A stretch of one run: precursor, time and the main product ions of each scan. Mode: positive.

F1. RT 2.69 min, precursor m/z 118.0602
82.4849 / 9%
118.0598 / 100%

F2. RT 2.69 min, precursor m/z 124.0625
78.0036 / 8%
83.0290 / 9%
84.9294 / 17%
92.9911 / 13%
116.9442 / 7%
124.0609 / 100%

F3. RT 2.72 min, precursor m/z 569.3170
109.0379 / 11%
113.0338 / 6%
115.0111 / 6%
130.9832 / 8%
144.9365 / 7%
158.0632 / 8%
168.9522 / 10%
185.9976 / 7%
275.7706 / 6%
304.9124 / 6%
306.8152 / 9%
314.3488 / 9%
336.8300 / 7%
400.4165 / 8%
401.9583 / 6%
410.8964 / 9%
445.9010 / 7%
458.4079 / 7%
461.8871 / 8%
492.8875 / 6%
495.1556 / 8%
507.0575 / 7%
507.1681 / 11%
508.8848 / 7%
512.4687 / 7%
531.8586 / 11%
548.4271 / 8%
569.3179 / 100%

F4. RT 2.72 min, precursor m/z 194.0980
84.9303 / 10%
96.9837 / 9%
101.9209 / 10%
112.9335 / 11%
112.9639 / 8%
113.1542 / 5%
116.9041 / 6%
123.0326 / 7%
134.9312 / 10%
135.0220 / 30%
136.0349 / 11%
137.9336 / 6%
140.8894 / 8%
141.9064 / 6%
146.9505 / 8%
149.0720 / 8%
152.9238 / 8%
170.9328 / 9%
171.0121 / 7%
172.0615 / 14%
194.0990 / 100%

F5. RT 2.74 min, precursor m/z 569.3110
216.9303 / 7%
265.7989 / 10%
282.8997 / 7%
284.8451 / 5%
312.8372 / 7%
328.8308 / 7%
330.1501 / 10%
331.9660 / 8%
333.8065 / 6%
387.4634 / 7%
402.9792 / 8%
421.1177 / 6%
439.9475 / 6%
441.0013 / 9%
446.9691 / 7%
451.8701 / 7%
452.2719 / 8%
453.8528 / 9%
457.1475 / 6%
464.4619 / 6%
480.8125 / 7%
492.8615 / 6%
502.8579 / 6%
507.8391 / 7%
509.0606 / 6%
542.9517 / 9%
544.9061 / 7%
569.3120 / 100%

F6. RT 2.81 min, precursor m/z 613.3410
226.9320 / 13%
226.9526 / 12%
228.9021 / 8%
249.0987 / 7%
276.8780 / 6%
288.8792 / 6%
288.9057 / 7%
309.8287 / 10%
338.8701 / 8%
351.3752 / 9%
360.9169 / 6%
362.9899 / 7%
386.9088 / 7%
436.9115 / 8%
451.7963 / 11%
457.0509 / 6%
463.1815 / 8%
482.7807 / 6%
485.8701 / 7%
508.0841 / 6%
515.1473 / 6%
544.6873 / 7%
546.9186 / 11%
548.8125 / 8%
566.6830 / 6%
593.5275 / 10%
610.9503 / 8%
613.3420 / 100%

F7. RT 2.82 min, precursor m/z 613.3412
190.9509 / 6%
196.9416 / 6%
206.9076 / 7%
258.8789 / 5%
271.0643 / 6%
297.8629 / 11%
303.8349 / 5%
350.8881 / 9%
416.8892 / 6%
420.9325 / 6%
435.8783 / 5%
439.9384 / 11%
448.9046 / 6%
467.9647 / 6%
494.8416 / 10%
500.8927 / 8%
502.5275 / 9%
518.7388 / 6%
547.9955 / 5%
552.7891 / 6%
564.9034 / 5%
578.8125 / 5%
581.8495 / 6%
588.7926 / 7%
588.9868 / 7%
594.9297 / 5%
603.7719 / 6%
613.3390 / 100%

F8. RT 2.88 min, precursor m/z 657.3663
86.0648 / 15%
195.0480 / 10%
244.9306 / 15%
259.8704 / 10%
263.3287 / 12%
298.8071 / 11%
345.8700 / 12%
364.7865 / 12%
393.0522 / 12%
405.2533 / 11%
414.4751 / 17%
422.7677 / 10%
431.2762 / 11%
477.8420 / 10%
484.7220 / 14%
490.1750 / 15%
518.3257 / 14%
534.0292 / 18%
535.9016 / 12%
574.7495 / 11%
576.9373 / 13%
589.9478 / 11%
592.8298 / 11%
594.7603 / 13%
597.3240 / 13%
601.1906 / 16%
602.0285 / 12%
657.3680 / 100%

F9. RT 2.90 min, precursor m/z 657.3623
120.9628 / 11%
143.0303 / 12%
250.8813 / 9%
267.1070 / 10%
305.1185 / 10%
350.8346 / 12%
446.8584 / 9%
461.1535 / 13%
464.1397 / 20%
468.9769 / 9%
503.5957 / 11%
521.9127 / 11%
522.9265 / 9%
526.4048 / 10%
529.8521 / 9%
533.8914 / 11%
552.3451 / 11%
563.4330 / 9%
574.6813 / 10%
578.8519 / 11%
587.8591 / 12%
599.9968 / 10%
603.8085 / 14%
628.8643 / 10%
634.7252 / 10%
640.9497 / 12%
641.0084 / 11%
657.3694 / 100%

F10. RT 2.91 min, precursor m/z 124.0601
84.9276 / 14%
105.9766 / 4%
109.9165 / 5%
113.9361 / 6%
124.0611 / 100%

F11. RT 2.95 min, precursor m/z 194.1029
76.9420 / 6%
89.9726 / 9%
120.8452 / 8%
130.9816 / 8%
133.0589 / 8%
135.0180 / 34%
136.9504 / 7%
137.9375 / 9%
147.9431 / 11%
149.9798 / 5%
150.0704 / 7%
151.9246 / 6%
151.9731 / 6%
154.9450 / 6%
158.9740 / 6%
160.9779 / 6%
165.1063 / 7%
166.9544 / 13%
170.9354 / 6%
171.9371 / 8%
177.0350 / 7%
179.0100 / 9%
180.9563 / 6%
194.0993 / 100%

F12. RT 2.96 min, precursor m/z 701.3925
83.0295 / 9%
158.8808 / 9%
199.9309 / 8%
226.0976 / 8%
324.0387 / 9%
364.8784 / 11%
369.1577 / 9%
371.4594 / 14%
425.0499 / 9%
448.9823 / 7%
452.9561 / 8%
505.0238 / 9%
530.9398 / 8%
531.8351 / 8%
540.4023 / 10%
572.7799 / 7%
579.9624 / 12%
580.3674 / 9%
600.2249 / 10%
601.8125 / 10%
614.7451 / 7%
630.5866 / 9%
634.4050 / 10%
644.0150 / 100%
645.0082 / 30%
660.8654 / 8%
698.7374 / 12%
701.4006 / 55%

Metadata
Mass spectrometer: maXis
Run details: run type: blank
Project: 20200205 FecalKit LCMS Evaluation
Tags: fecal, swabs
